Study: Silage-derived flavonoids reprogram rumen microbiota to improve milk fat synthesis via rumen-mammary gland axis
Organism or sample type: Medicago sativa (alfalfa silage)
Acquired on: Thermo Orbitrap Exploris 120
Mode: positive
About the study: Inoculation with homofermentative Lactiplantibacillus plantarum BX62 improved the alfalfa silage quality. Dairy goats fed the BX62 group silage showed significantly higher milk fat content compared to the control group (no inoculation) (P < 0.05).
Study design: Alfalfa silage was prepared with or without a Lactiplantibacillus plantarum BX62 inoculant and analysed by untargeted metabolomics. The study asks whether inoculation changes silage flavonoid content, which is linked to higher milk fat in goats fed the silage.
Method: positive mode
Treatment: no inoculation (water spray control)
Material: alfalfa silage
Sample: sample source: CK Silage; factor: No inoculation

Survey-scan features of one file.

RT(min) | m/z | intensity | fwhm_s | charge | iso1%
5.16 | 420.347 | 4.4e6 | 2 | - | -
5.16 | 425.341 | 3.3e6 | 3 | 1 | 28
5.16 | 421.349 | 2.0e6 | 2 | - | -
5.16 | 661.540 | 1.8e6 | 2 | - | -
5.16 | 853.564 | 1.7e6 | 3 | - | -
5.16 | 669.495 | 1.5e6 | 2 | 2 | 41
5.16 | 385.309 | 1.5e6 | 3 | - | -
5.16 | 565.404 | 1.3e6 | 4 | - | -
5.16 | 347.258 | 1.3e6 | 3 | - | -
5.16 | 184.169 | 1.3e6 | 3 | - | -
5.17 | 266.255 | 8.7e6 | 3 | - | -
5.17 | 600.417 | 8.5e6 | 3 | 1 | 56
5.17 | 583.414 | 7.6e6 | 6 | - | -
5.17 | 228.196 | 6.8e6 | 2 | - | -
5.17 | 653.182 | 6.7e6 | 2 | - | -
5.17 | 610.576 | 4.3e6 | 2 | 1 | 36
5.17 | 968.767 | 3.6e6 | 4 | 1 | 74
5.17 | 499.360 | 3.0e6 | 2 | - | -
5.17 | 582.408 | 2.9e6 | 2 | - | -
5.17 | 585.377 | 2.5e6 | 3 | 1 | 33
5.17 | 992.764 | 2.3e6 | 4 | 1 | 51
5.17 | 552.417 | 2.2e6 | 3 | - | -
5.17 | 599.409 | 2.0e6 | 4 | - | -
5.17 | 493.389 | 1.9e6 | 2 | - | -
5.17 | 427.357 | 1.7e6 | 8 | - | -
5.17 | 477.378 | 1.7e6 | 1 | - | -
5.17 | 904.492 | 1.6e6 | 5 | - | -
5.17 | 489.393 | 1.5e6 | 3 | - | -
5.17 | 487.378 | 1.5e6 | 2 | - | -
5.17 | 539.265 | 1.4e6 | 1 | - | -
5.17 | 667.599 | 1.3e6 | 1 | - | -
5.17 | 441.372 | 1.3e6 | 9 | - | -
5.17 | 871.573 | 6.0e6 | 5 | 1 | 61
5.17 | 429.372 | 5.2e6 | 3 | 1 | 28
5.17 | 815.608 | 4.4e6 | 2 | - | -
5.17 | 349.310 | 2.8e6 | 2 | 1 | 36
5.17 | 522.436 | 2.4e6 | 3 | - | -
5.17 | 565.279 | 2.4e6 | 3 | 1 | 42
5.17 | 88.112 | 2.3e6 | 7 | - | -
5.17 | 144.102 | 2.2e6 | 4 | - | -
5.17 | 456.441 | 1.8e6 | 4 | - | -
5.17 | 494.406 | 1.8e6 | 2 | - | -
5.17 | 437.373 | 1.8e6 | 2 | - | -
5.18 | 80.049 | 5.4e6 | 2 | - | -
5.18 | 141.102 | 4.5e6 | 6 | - | -
5.18 | 102.091 | 4.2e6 | 3 | - | -
5.18 | 771.581 | 4.0e6 | 2 | - | -
5.18 | 579.295 | 3.7e6 | 7 | 1 | 44
5.18 | 860.669 | 3.1e6 | 3 | 1 | 56
5.18 | 503.395 | 3.0e6 | 2 | - | -
5.18 | 83.085 | 2.9e6 | 2 | - | -
5.18 | 495.405 | 1.6e6 | 2 | - | -
5.18 | 525.376 | 8.6e6 | 2 | 1 | 32
5.18 | 548.452 | 7.7e6 | 2 | 1 | 41
5.18 | 837.590 | 6.4e6 | 3 | 1 | 42
5.18 | 520.421 | 4.2e6 | 2 | 1 | 31
5.18 | 749.390 | 3.8e6 | 2 | 1 | 34
5.18 | 619.290 | 1.9e6 | 3 | - | -
5.18 | 785.425 | 1.7e6 | 2 | - | -
5.18 | 645.379 | 1.3e6 | 3 | - | -
5.19 | 520.243 | 3.1e6 | 3 | - | -
5.19 | 133.819 | 2.1e6 | 4 | - | -
5.19 | 1141.554 | 2.0e6 | 2 | 1 | 79
5.19 | 809.538 | 2.0e6 | 2 | - | -
5.19 | 133.943 | 1.9e6 | 2 | - | -
5.20 | 816.642 | 6.6e6 | 2 | 1 | 48
5.20 | 557.252 | 3.1e6 | 2 | - | -
5.20 | 361.310 | 1.9e6 | 4 | 1 | 33
5.20 | 772.615 | 7.4e6 | 3 | 1 | 51
5.20 | 118.838 | 3.2e6 | 3 | - | -
5.20 | 727.557 | 2.8e6 | 3 | - | -
5.20 | 118.950 | 2.4e6 | 2 | - | -
5.20 | 765.511 | 1.8e6 | 2 | - | -
5.20 | 311.236 | 1.4e6 | 2 | - | -
5.22 | 786.630 | 1.2e6 | 3 | 1 | 54
5.22 | 721.487 | 1.3e6 | 2 | 1 | 45
5.23 | 705.511 | 9.7e6 | 3 | 1 | 41
5.23 | 728.589 | 8.0e6 | 3 | 1 | 42
5.23 | 620.300 | 3.6e6 | 3 | - | -
5.23 | 726.571 | 2.0e6 | 2 | - | -
5.23 | 309.279 | 1.8e6 | 6 | - | -
5.23 | 874.646 | 1.6e6 | 2 | - | -
5.24 | 683.528 | 3.5e6 | 3 | 1 | 28
5.24 | 622.256 | 3.3e6 | 4 | - | -
5.24 | 830.620 | 2.4e6 | 2 | 1 | 44
5.24 | 607.328 | 2.3e6 | 3 | 1 | 53
5.24 | 143.971 | 1.3e6 | 3 | - | -
5.24 | 415.342 | 1.3e6 | 3 | - | -
5.24 | 661.485 | 9.9e6 | 3 | 1 | 42
5.24 | 684.563 | 8.3e6 | 3 | 1 | 39
5.24 | 316.284 | 2.4e6 | 8 | 1 | 31
5.24 | 365.305 | 1.3e6 | 8 | - | -
5.24 | 765.370 | 1.2e6 | 13 | - | -
5.25 | 270.279 | 6.6e6 | 2 | 1 | 23
5.25 | 682.548 | 2.5e6 | 2 | - | -
5.25 | 384.326 | 2.1e6 | 3 | 1 | 23
5.25 | 296.237 | 2.1e6 | 4 | 1 | 31
5.25 | 409.383 | 1.4e6 | 4 | 1 | 39
5.25 | 639.503 | 7.7e6 | 3 | 1 | 28
5.25 | 786.594 | 3.5e6 | 3 | 1 | 47
5.25 | 579.295 | 2.2e6 | 3 | 1 | 40
5.25 | 411.326 | 1.7e6 | 3 | - | -
5.25 | 749.425 | 1.3e6 | 3 | - | -
5.25 | 791.549 | 1.2e6 | 2 | - | -
5.26 | 640.536 | 7.1e6 | 3 | 1 | 37
5.26 | 732.560 | 5.6e6 | 4 | 1 | 46
5.26 | 334.310 | 4.1e6 | 4 | 1 | 32
5.26 | 296.295 | 3.9e6 | 2 | 1 | 19
5.26 | 863.494 | 3.2e6 | 2 | 1 | 65
5.26 | 775.407 | 2.5e6 | 4 | 1 | 45
5.26 | 501.395 | 1.9e6 | 3 | 1 | 39
5.26 | 713.332 | 1.7e6 | 2 | 1 | 49
5.26 | 566.410 | 1.6e6 | 2 | - | -
5.26 | 294.242 | 1.4e6 | 4 | - | -
5.27 | 595.477 | 9.3e6 | 3 | 1 | 36
5.27 | 617.460 | 8.3e6 | 3 | 1 | 33
5.27 | 503.336 | 2.1e6 | 8 | 1 | 40
5.27 | 627.529 | 2.1e6 | 4 | 1 | 38
5.27 | 367.320 | 2.1e6 | 3 | - | -
5.27 | 638.519 | 2.0e6 | 2 | - | -
5.27 | 579.260 | 1.6e6 | 2 | 1 | 52
5.28 | 380.316 | 1.0e7 | 3 | 1 | 29
5.28 | 349.274 | 8.2e6 | 3 | 1 | 24
5.28 | 742.568 | 5.1e6 | 3 | 1 | 45
5.28 | 293.211 | 2.0e6 | 4 | 1 | 20
5.28 | 102.091 | 2.0e6 | 7 | - | -
5.28 | 325.310 | 1.5e6 | 2 | - | -
5.28 | 363.326 | 2.5e6 | 3 | 1 | 23
5.28 | 747.523 | 2.3e6 | 3 | 1 | 39
5.28 | 457.331 | 1.9e6 | 13 | - | -
5.28 | 725.541 | 1.7e6 | 3 | 1 | 42
5.28 | 747.408 | 1.4e6 | 4 | 1 | 49
5.28 | 463.378 | 1.2e6 | 4 | - | -
5.29 | 573.432 | 7.8e6 | 3 | 1 | 34
5.29 | 596.510 | 7.7e6 | 3 | 1 | 42
5.29 | 351.326 | 3.6e6 | 3 | 1 | 25
5.29 | 681.514 | 2.8e6 | 3 | 1 | 37
5.29 | 533.414 | 2.2e6 | 3 | 1 | 55
5.29 | 745.397 | 1.9e6 | 6 | - | -
5.29 | 459.362 | 1.4e6 | 3 | - | -
5.29 | 387.325 | 1.4e6 | 3 | 1 | 31
5.29 | 489.314 | 1.3e6 | 3 | - | -
5.30 | 698.541 | 7.5e6 | 3 | 1 | 43
5.30 | 703.496 | 2.8e6 | 3 | 1 | 26
5.30 | 726.574 | 2.1e6 | 3 | 1 | 52
5.30 | 422.363 | 1.5e6 | 4 | - | -
5.30 | 363.289 | 1.3e6 | 4 | - | -
5.30 | 70.592 | 1.3e6 | 3 | - | -
5.30 | 537.410 | 1.9e6 | 4 | 1 | 43
5.30 | 887.494 | 1.7e6 | 7 | 1 | 56
5.30 | 505.425 | 1.7e6 | 3 | 1 | 30
5.31 | 711.496 | 1.0e7 | 20 | 1 | 43
5.31 | 507.425 | 9.8e6 | 3 | 1 | 30
5.31 | 529.407 | 9.3e6 | 3 | 1 | 31
5.31 | 682.548 | 3.9e6 | 3 | 1 | 36
5.31 | 637.488 | 3.9e6 | 3 | 1 | 32
5.31 | 77.483 | 2.0e6 | 1 | - | -
5.32 | 685.480 | 6.2e6 | 22 | - | -
5.32 | 599.503 | 5.4e6 | 21 | - | -
5.32 | 659.470 | 4.3e6 | 3 | 1 | 39
5.32 | 709.480 | 3.2e6 | 22 | - | -
5.32 | 487.377 | 3.1e6 | 4 | 1 | 35
5.32 | 1036.773 | 1.6e6 | 3 | 1 | 58
5.32 | 550.466 | 1.5e6 | 3 | 1 | 39
5.33 | 992.749 | 2.2e6 | 2 | - | -
5.33 | 88.076 | 1.8e6 | 17 | - | -
5.33 | 615.443 | 5.2e6 | 3 | 1 | 38
5.33 | 88.112 | 1.7e6 | 11 | - | -
5.33 | 128.143 | 1.4e6 | 10 | - | -
5.34 | 577.281 | 4.9e6 | 2 | 1 | 39
5.34 | 413.341 | 4.1e6 | 3 | 1 | 32
5.34 | 709.339 | 3.3e6 | 3 | 1 | 53
5.34 | 801.422 | 2.6e6 | 3 | 1 | 62
5.34 | 307.263 | 2.3e6 | 4 | - | -
5.34 | 785.427 | 1.5e6 | 5 | 1 | 57
5.34 | 506.443 | 1.4e6 | 1 | - | -
5.34 | 397.347 | 1.3e6 | 3 | - | -
5.34 | 585.486 | 1.3e6 | 4 | - | -
5.34 | 463.399 | 1.0e7 | 3 | 1 | 25
5.34 | 485.381 | 8.5e6 | 3 | 1 | 28
5.34 | 682.220 | 6.6e6 | 2 | 1 | 42
5.34 | 609.488 | 5.9e6 | 4 | - | -
5.34 | 631.328 | 5.0e6 | 2 | 1 | 40
5.34 | 116.070 | 4.5e6 | 10 | - | -
5.34 | 331.081 | 4.5e6 | 3 | 1 | 19
5.34 | 638.520 | 4.3e6 | 3 | 1 | 50
5.34 | 585.430 | 3.9e6 | 9 | 1 | 36
5.34 | 533.255 | 3.4e6 | 3 | - | -
5.34 | 845.485 | 3.3e6 | 4 | 1 | 51
5.34 | 379.321 | 3.2e6 | 3 | - | -
5.34 | 356.316 | 3.1e6 | 3 | - | -
5.34 | 354.336 | 1.9e6 | 3 | - | -
5.34 | 435.347 | 1.9e6 | 3 | - | -
5.34 | 447.383 | 1.8e6 | 3 | - | -
5.34 | 301.071 | 1.8e6 | 3 | - | -
5.34 | 611.534 | 1.7e6 | 3 | - | -
5.34 | 885.479 | 1.6e6 | 4 | 1 | 85
5.34 | 596.468 | 1.5e6 | 3 | - | -
5.34 | 439.357 | 1.5e6 | 3 | - | -
5.34 | 919.557 | 1.4e6 | 4 | 1 | 56
5.34 | 393.300 | 1.4e6 | 2 | - | -
5.34 | 728.522 | 1.3e6 | 10 | - | -
5.34 | 763.405 | 1.3e6 | 3 | 1 | 64
5.34 | 783.554 | 1.3e6 | 5 | 1 | 51
5.34 | 443.351 | 1.3e6 | 2 | - | -
5.34 | 748.611 | 1.2e6 | 12 | 1 | 62
5.34 | 74.096 | 1.2e6 | 10 | - | -
5.35 | 441.373 | 1.0e7 | 3 | 1 | 31
5.35 | 755.521 | 5.3e6 | 4 | 1 | 35
5.35 | 141.102 | 5.0e6 | 10 | - | -
5.35 | 280.264 | 4.6e6 | 5 | 1 | 20
5.35 | 584.421 | 3.8e6 | 4 | - | -
5.35 | 425.342 | 3.7e6 | 2 | 1 | 34
5.35 | 605.514 | 3.4e6 | 3 | 1 | 49
5.35 | 503.410 | 3.4e6 | 2 | 1 | 35
5.35 | 735.412 | 3.2e6 | 3 | 1 | 66
5.35 | 445.367 | 2.8e6 | 4 | - | -
5.35 | 580.473 | 2.8e6 | 3 | 1 | 49
5.35 | 569.493 | 2.7e6 | 3 | - | -
5.35 | 603.498 | 2.5e6 | 3 | 1 | 39
5.35 | 354.300 | 2.4e6 | 3 | - | -
5.35 | 714.639 | 2.4e6 | 2 | 1 | 55
5.35 | 948.719 | 2.3e6 | 3 | 1 | 64
5.35 | 305.247 | 2.1e6 | 3 | - | -
5.35 | 601.425 | 1.9e6 | 5 | 1 | 49
5.35 | 449.362 | 1.8e6 | 3 | - | -
5.35 | 296.258 | 1.5e6 | 4 | - | -
5.35 | 303.232 | 1.4e6 | 3 | - | -
5.35 | 543.443 | 1.4e6 | 3 | - | -
5.35 | 556.472 | 1.3e6 | 3 | - | -
5.35 | 181.122 | 1.3e6 | 5 | - | -
5.35 | 274.274 | 1.3e6 | 4 | - | -
5.35 | 718.634 | 1.3e6 | 1 | - | -
5.36 | 970.783 | 1.0e7 | 3 | 1 | 68
5.36 | 619.328 | 7.5e6 | 3 | 1 | 41
5.36 | 576.507 | 6.3e6 | 20 | - | -
5.36 | 565.567 | 4.8e6 | 2 | 1 | 37
5.36 | 968.768 | 4.5e6 | 3 | 1 | 56
5.36 | 325.321 | 4.4e6 | 3 | 1 | 22
5.36 | 275.200 | 3.9e6 | 4 | 1 | 20
5.36 | 587.504 | 3.9e6 | 3 | 1 | 46
5.36 | 389.342 | 3.8e6 | 3 | 1 | 22
5.36 | 571.417 | 3.3e6 | 3 | 1 | 32
5.36 | 681.213 | 3.3e6 | 3 | - | -
5.36 | 691.349 | 3.0e6 | 3 | 1 | 35
5.36 | 782.570 | 2.4e6 | 6 | - | -
5.36 | 461.362 | 2.3e6 | 3 | 1 | 35
5.36 | 779.522 | 2.0e6 | 5 | 1 | 44
5.36 | 599.410 | 2.0e6 | 6 | 1 | 60
5.36 | 342.336 | 2.0e6 | 3 | - | -
5.36 | 279.232 | 1.9e6 | 3 | - | -
5.36 | 512.505 | 1.8e6 | 4 | 1 | 37
5.36 | 869.665 | 1.8e6 | 4 | 1 | 56
5.36 | 566.411 | 1.7e6 | 4 | - | -
5.36 | 423.362 | 1.6e6 | 4 | - | -
5.36 | 998.812 | 1.4e6 | 3 | 1 | 57
5.36 | 601.484 | 1.4e6 | 4 | 1 | 60
5.36 | 295.226 | 1.4e6 | 4 | - | -
5.36 | 761.585 | 1.3e6 | 5 | 1 | 69
5.36 | 566.462 | 5.5e6 | 3 | 1 | 38
5.36 | 994.784 | 5.0e6 | 3 | 1 | 62
5.36 | 409.346 | 4.5e6 | 3 | 1 | 33
5.36 | 405.337 | 4.3e6 | 2 | 1 | 26
5.36 | 555.440 | 4.1e6 | 3 | 1 | 39
5.36 | 609.520 | 3.9e6 | 4 | 1 | 42
5.36 | 594.494 | 3.5e6 | 3 | 1 | 52
5.36 | 904.693 | 3.4e6 | 3 | 1 | 69
5.36 | 730.537 | 2.9e6 | 6 | 1 | 45
5.36 | 549.251 | 2.8e6 | 2 | 1 | 44
5.36 | 679.349 | 2.8e6 | 4 | 1 | 43
5.36 | 144.102 | 2.7e6 | 5 | - | -
5.36 | 549.436 | 2.7e6 | 2 | 1 | 29
5.36 | 519.404 | 2.4e6 | 3 | 1 | 39
5.36 | 747.606 | 2.2e6 | 11 | - | -
5.36 | 618.510 | 2.0e6 | 3 | - | -
5.36 | 589.519 | 1.9e6 | 3 | 1 | 39
5.36 | 553.499 | 1.9e6 | 2 | - | -
5.36 | 527.447 | 1.9e6 | 3 | 1 | 47
5.36 | 344.352 | 1.8e6 | 3 | - | -
5.36 | 477.410 | 1.6e6 | 2 | - | -
5.36 | 571.510 | 1.6e6 | 3 | 1 | 56
5.36 | 992.768 | 1.6e6 | 1 | - | -
5.36 | 847.499 | 1.5e6 | 3 | - | -
5.36 | 547.269 | 1.4e6 | 6 | - | -
5.36 | 811.586 | 1.3e6 | 4 | 1 | 63
5.36 | 621.509 | 1.3e6 | 4 | - | -
5.36 | 754.539 | 1.3e6 | 10 | - | -
5.36 | 765.615 | 1.2e6 | 6 | 1 | 60
5.37 | 464.431 | 9.2e6 | 3 | 1 | 30
5.37 | 471.384 | 5.9e6 | 2 | 1 | 35
5.37 | 436.400 | 5.0e6 | 3 | 1 | 31
5.37 | 441.355 | 4.0e6 | 2 | 1 | 30
5.37 | 328.285 | 2.5e6 | 3 | 1 | 26
5.37 | 311.296 | 1.9e6 | 3 | - | -
5.37 | 436.342 | 1.9e6 | 2 | - | -
5.37 | 381.336 | 1.8e6 | 2 | - | -
5.37 | 384.347 | 1.5e6 | 3 | - | -
5.37 | 309.206 | 1.5e6 | 3 | - | -
5.37 | 149.023 | 1.4e6 | 1 | - | -
5.37 | 291.267 | 1.3e6 | 3 | - | -
5.37 | 474.380 | 1.3e6 | 1 | - | -
5.37 | 462.416 | 1.3e6 | 2 | - | -
5.37 | 505.427 | 5.6e6 | 3 | 1 | 32
5.37 | 291.195 | 5.0e6 | 3 | 1 | 19
5.37 | 277.216 | 4.1e6 | 3 | 1 | 23
5.37 | 469.368 | 3.6e6 | 2 | 1 | 40
5.37 | 711.354 | 2.9e6 | 3 | 1 | 51
5.37 | 521.420 | 2.4e6 | 4 | - | -
5.37 | 607.530 | 2.4e6 | 5 | 1 | 47
5.37 | 425.378 | 1.4e6 | 5 | - | -
5.37 | 525.432 | 1.3e6 | 3 | - | -
5.38 | 597.179 | 9.5e6 | 2 | - | -
5.38 | 429.373 | 8.6e6 | 3 | 1 | 31
5.38 | 360.326 | 6.8e6 | 2 | 1 | 24
5.38 | 377.305 | 5.8e6 | 3 | 1 | 30
5.38 | 560.504 | 4.9e6 | 6 | 1 | 37
5.38 | 791.437 | 4.7e6 | 3 | 1 | 45
5.38 | 547.436 | 3.7e6 | 2 | 1 | 31
5.38 | 756.558 | 3.1e6 | 7 | 1 | 51
5.38 | 561.286 | 3.1e6 | 3 | - | -
5.38 | 592.496 | 2.7e6 | 2 | 1 | 31
5.38 | 189.091 | 2.1e6 | 4 | - | -
5.38 | 550.469 | 1.8e6 | 2 | 1 | 49
5.38 | 885.660 | 1.6e6 | 4 | 1 | 73
5.38 | 527.391 | 1.5e6 | 2 | - | -
5.38 | 522.439 | 1.5e6 | 2 | - | -
5.38 | 72.149 | 1.4e6 | 3 | - | -
5.39 | 578.514 | 7.5e6 | 5 | 1 | 43
5.39 | 860.667 | 4.7e6 | 3 | 1 | 55
5.39 | 96.842 | 2.1e6 | 4 | - | -
5.39 | 843.639 | 1.3e6 | 3 | - | -
5.39 | 562.293 | 2.7e6 | 3 | - | -
5.39 | 727.420 | 1.7e6 | 2 | 1 | 48
5.39 | 614.487 | 1.4e6 | 5 | - | -
5.40 | 816.641 | 7.0e6 | 3 | 1 | 48
5.40 | 549.452 | 3.0e6 | 3 | 1 | 31
5.40 | 821.596 | 2.1e6 | 2 | 1 | 43
5.40 | 613.484 | 2.1e6 | 4 | - | -
5.40 | 564.229 | 2.0e6 | 3 | - | -
5.40 | 799.612 | 1.8e6 | 3 | - | -
5.40 | 1125.595 | 1.5e6 | 2 | 1 | 90
5.40 | 844.675 | 1.4e6 | 2 | 1 | 56
5.40 | 548.276 | 1.4e6 | 3 | - | -
5.41 | 375.347 | 1.8e6 | 3 | 1 | 27
5.41 | 611.468 | 3.4e6 | 3 | 1 | 40
5.41 | 777.571 | 2.1e6 | 3 | 1 | 45
5.41 | 777.421 | 2.1e6 | 3 | 1 | 55
5.41 | 531.441 | 1.4e6 | 3 | 1 | 39
5.41 | 627.463 | 1.4e6 | 3 | 1 | 42
5.41 | 386.342 | 1.3e6 | 3 | - | -
5.42 | 772.614 | 7.7e6 | 2 | 1 | 45
5.42 | 428.316 | 6.1e6 | 3 | 1 | 33
5.42 | 713.510 | 3.2e6 | 20 | - | -
5.42 | 411.362 | 2.8e6 | 9 | 1 | 28
5.42 | 715.526 | 2.1e6 | 20 | - | -
5.42 | 755.586 | 1.8e6 | 3 | - | -
5.42 | 96.954 | 1.8e6 | 4 | - | -
5.42 | 393.351 | 1.7e6 | 3 | 1 | 31
5.42 | 368.316 | 1.6e6 | 3 | 1 | 29
5.42 | 314.269 | 1.4e6 | 4 | - | -
5.43 | 356.316 | 8.7e6 | 3 | 1 | 27
5.43 | 549.410 | 4.2e6 | 7 | - | -
5.43 | 377.320 | 2.1e6 | 3 | 1 | 34
5.44 | 728.588 | 5.6e6 | 3 | 1 | 45
5.44 | 351.268 | 5.4e6 | 3 | 1 | 27
5.44 | 805.490 | 2.2e6 | 3 | 1 | 55
5.44 | 711.559 | 2.1e6 | 3 | 1 | 32
5.44 | 473.318 | 1.8e6 | 3 | 1 | 34
5.44 | 756.622 | 1.3e6 | 3 | 1 | 47
5.45 | 463.378 | 5.8e6 | 3 | 1 | 29
5.45 | 73.707 | 1.8e6 | 2 | - | -
5.45 | 575.469 | 1.6e6 | 4 | - | -
5.45 | 97.065 | 1.2e6 | 3 | - | -
5.46 | 96.842 | 1.0e7 | 2 | - | -
5.46 | 445.368 | 4.9e6 | 6 | 1 | 27
5.46 | 441.394 | 1.6e6 | 3 | 1 | 28
5.47 | 625.318 | 8.4e6 | 2 | 1 | 41
5.47 | 684.562 | 6.2e6 | 2 | 1 | 37
5.47 | 347.258 | 3.1e6 | 4 | 1 | 27
5.47 | 689.509 | 2.8e6 | 8 | 1 | 37
5.47 | 667.535 | 2.2e6 | 3 | 1 | 35
5.47 | 596.526 | 1.9e6 | 2 | - | -
5.47 | 712.595 | 1.8e6 | 3 | 1 | 39
5.47 | 557.456 | 1.8e6 | 4 | 1 | 46
5.47 | 479.372 | 1.7e6 | 3 | 1 | 28
5.47 | 598.486 | 1.7e6 | 4 | - | -
5.47 | 582.488 | 1.5e6 | 3 | 1 | 50
5.47 | 96.954 | 7.4e6 | 2 | - | -
5.47 | 377.284 | 3.6e6 | 2 | 1 | 22
5.47 | 740.523 | 2.2e6 | 4 | 1 | 48
5.48 | 475.378 | 4.8e6 | 3 | 1 | 32
5.48 | 415.357 | 1.3e6 | 3 | - | -
5.49 | 399.362 | 1.6e6 | 4 | 1 | 34
5.49 | 731.417 | 8.1e6 | 3 | 1 | 52
5.49 | 640.536 | 5.7e6 | 3 | 1 | 40
5.49 | 668.569 | 2.5e6 | 3 | 1 | 46
5.49 | 645.492 | 2.2e6 | 3 | 1 | 33
5.49 | 623.509 | 1.9e6 | 3 | 1 | 34
5.49 | 430.376 | 1.8e6 | 6 | - | -
5.49 | 396.347 | 1.8e6 | 3 | 1 | 30
